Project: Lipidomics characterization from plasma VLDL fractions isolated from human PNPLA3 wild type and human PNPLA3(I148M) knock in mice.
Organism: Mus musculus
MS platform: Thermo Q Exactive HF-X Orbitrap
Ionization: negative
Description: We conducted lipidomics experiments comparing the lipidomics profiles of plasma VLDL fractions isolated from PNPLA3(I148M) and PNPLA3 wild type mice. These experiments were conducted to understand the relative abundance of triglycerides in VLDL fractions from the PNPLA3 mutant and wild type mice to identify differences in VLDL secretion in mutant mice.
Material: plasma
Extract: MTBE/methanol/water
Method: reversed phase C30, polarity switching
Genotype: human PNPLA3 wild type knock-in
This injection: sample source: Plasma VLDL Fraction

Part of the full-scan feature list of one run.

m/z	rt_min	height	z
588.8361	19.81	8.6e4	-
549.5264	19.82	2.2e5	-
255.1099	19.82	9.1e4	-
511.4371	19.82	8.0e4	-
784.7057	19.85	1.3e5	-
539.4680	19.85	1.1e5	-
653.6381	19.86	1.2e5	-
442.8953	19.86	1.1e5	-
374.9073	19.86	1.0e5	-
494.8532	19.86	9.6e4	-
249.0063	19.88	3.3e5	-
609.5631	19.88	1.8e5	-
763.6061	19.88	1.2e5	-
458.3925	19.88	1.2e5	-
550.5296	19.88	1.1e5	-
715.6133	19.89	1.0e5	-
697.6619	19.89	1.0e5	-
287.0698	19.89	9.2e4	-
538.9267	19.91	1.3e5	-
230.0415	19.91	1.1e5	-
232.9318	19.92	1.5e5	-
471.9436	19.92	1.2e5	-
793.6303	19.94	1.6e5	-
231.1102	19.94	1.4e5	-
604.8516	19.94	1.0e5	-
399.9603	19.94	9.7e4	-
249.2198	19.94	9.0e4	-
542.8556	19.95	1.1e5	-
341.1583	19.95	1.1e5	-
285.9676	19.95	1.0e5	-
281.9865	19.95	9.8e4	-
733.6841	19.97	1.1e5	-
249.0145	19.97	9.0e4	-
203.0601	19.98	1.1e5	-
702.5890	19.98	1.0e5	-
367.9076	19.98	8.2e4	-
563.5419	20.00	1.6e5	-
313.0467	20.00	1.3e5	-
304.1267	20.00	1.0e5	-
554.5048	20.01	1.5e5	-
361.0828	20.01	1.1e5	-
344.0910	20.01	1.1e5	-
757.6496	20.01	1.0e5	-
967.8469	20.02	1.7e5	1
527.4447	20.02	1.3e5	-
208.0726	20.02	1.3e5	-
249.1183	20.02	1.2e5	-
362.9415	20.02	1.0e5	-
539.4678	20.02	8.8e4	-
384.9487	20.04	1.9e5	-
597.5731	20.04	1.6e5	-
1265.9817	20.04	1.3e5	-
514.8943	20.04	1.1e5	-
227.0283	20.04	8.7e4	-
342.0536	20.05	1.1e5	-
567.4985	20.05	1.1e5	-
536.9294	20.05	9.8e4	-
1366.9794	20.05	9.3e4	-
656.8865	20.07	1.1e5	-
647.5122	20.07	1.1e5	-
567.5624	20.07	1.0e5	-
794.6328	20.07	9.8e4	-
278.1111	20.07	9.0e4	-
525.4522	20.08	1.2e5	-
625.6049	20.08	1.0e5	-
345.9829	20.08	9.9e4	-
232.9318	20.08	8.5e4	-
584.8420	20.08	8.1e4	-
725.6903	20.10	1.6e5	-
414.1250	20.10	1.2e5	-
719.7302	20.10	1.0e5	-
538.9268	20.10	9.9e4	-
317.0969	20.11	1.3e5	-
508.8688	20.11	1.2e5	-
202.9179	20.11	1.2e5	-
386.1304	20.11	1.1e5	-
678.6863	20.11	1.0e5	-
768.7106	20.13	1.7e5	-
315.0820	20.13	1.1e5	-
238.9320	20.13	1.0e5	-
863.8444	20.14	1.0e5	-
265.1478	20.14	1.0e5	-
213.0991	20.14	8.3e4	-
248.9383	20.15	3.2e5	-
705.6533	20.15	1.9e5	-
497.4213	20.15	1.1e5	-
365.1352	20.15	1.0e5	-
427.1568	20.17	1.4e5	-
539.5298	20.17	1.2e5	-
246.9775	20.17	1.2e5	-
582.5570	20.18	2.4e5	-
212.9879	20.18	1.1e5	-
486.9521	20.20	1.3e5	-
231.0481	20.20	1.0e5	-
633.6201	20.21	1.4e5	-
771.9644	20.21	9.0e4	-
637.6418	20.21	8.0e4	-
224.8875	20.23	2.2e5	-
204.9701	20.23	1.2e5	-
572.8227	20.23	1.1e5	-
469.4269	20.23	1.1e5	-
454.4361	20.23	1.0e5	-
230.0417	20.23	8.1e4	-
661.6526	20.23	8.0e4	-
1294.1281	20.24	2.9e5	1
665.6486	20.24	1.4e5	-
736.7293	20.24	1.1e5	-
301.5259	20.24	9.7e4	-
638.6208	20.24	8.6e4	-
526.4744	20.26	1.5e5	-
250.1602	20.26	1.1e5	-
284.9430	20.26	1.0e5	-
1265.9817	20.26	9.4e4	-
578.5614	20.26	9.0e4	-
239.1295	20.26	8.5e4	-
682.6443	20.27	1.3e5	-
567.5624	20.27	1.1e5	-
314.1092	20.27	9.6e4	-
266.9106	20.27	8.2e4	-
243.0605	20.29	9.1e4	-
854.9626	20.30	1.3e5	-
250.9808	20.30	1.2e5	-
542.8556	20.30	1.2e5	-
595.5950	20.30	1.1e5	-
470.9133	20.30	1.1e5	-
273.1206	20.30	9.4e4	-
247.7946	20.30	8.9e4	-
1865.9428	20.31	2.5e5	-
312.9190	20.31	1.0e5	-
619.6043	20.33	1.1e5	-
367.9071	20.33	1.0e5	-
1165.9889	20.33	8.5e4	-
446.9068	20.34	1.2e5	-
371.1689	20.34	1.1e5	-
331.1130	20.34	9.8e4	-
514.8942	20.34	9.3e4	-
457.1671	20.36	1.4e5	-
620.8651	20.36	1.2e5	-
653.6371	20.36	1.2e5	-
553.4827	20.36	1.1e5	-
427.1567	20.36	9.4e4	-
397.3692	20.37	1.4e5	-
315.0820	20.37	1.3e5	-
794.9523	20.37	1.3e5	-
458.3925	20.37	1.2e5	-
556.8720	20.37	1.1e5	-
532.9313	20.37	8.7e4	-
864.8473	20.37	8.4e4	-
365.1352	20.39	9.7e4	-
793.6298	20.40	1.9e5	-
663.5875	20.40	1.8e5	1
208.0726	20.40	9.3e4	-
293.1031	20.40	9.0e4	-
618.8684	20.40	8.3e4	-
249.2136	20.42	1.9e5	-
526.4747	20.42	1.4e5	-
647.5119	20.42	1.2e5	-
249.0232	20.42	1.2e5	-
248.8264	20.42	1.2e5	-
838.9493	20.42	1.1e5	-
236.9299	20.43	1.4e5	-
374.9073	20.43	1.3e5	-
264.9344	20.43	1.2e5	-
693.6795	20.43	1.1e5	-
498.4432	20.43	1.0e5	-
859.5893	20.44	2.1e5	-
677.6216	20.44	1.1e5	-
341.1582	20.44	9.4e4	-
539.4679	20.44	9.0e4	-
249.0081	20.46	2.6e5	-
249.1183	20.46	1.4e5	-
748.6206	20.46	1.1e5	-
247.7945	20.47	9.6e4	-
343.1744	20.47	9.0e4	-
621.5888	20.47	8.5e4	-
314.1089	20.49	1.5e5	-
386.1299	20.49	1.1e5	-
244.1067	20.49	1.1e5	-
975.9092	20.50	2.1e5	-
344.0912	20.50	1.3e5	-
484.4464	20.50	1.2e5	-
421.9427	20.50	8.9e4	-
361.0830	20.50	8.5e4	-
230.0417	20.50	8.1e4	-
1294.1269	20.52	2.1e5	1
504.8778	20.52	9.3e4	-
248.9494	20.53	2.9e5	-
278.1111	20.53	1.2e5	-
470.9137	20.53	1.2e5	-
285.9677	20.53	1.1e5	-
1012.8736	20.53	8.8e4	-
213.0989	20.53	8.6e4	-
224.8836	20.55	2.2e5	-
494.8532	20.55	1.7e5	-
527.4446	20.55	1.2e5	-
304.1267	20.55	1.2e5	-
574.8196	20.55	1.1e5	-
414.1251	20.56	1.5e5	-
638.6210	20.56	1.3e5	-
891.8756	20.56	1.1e5	-
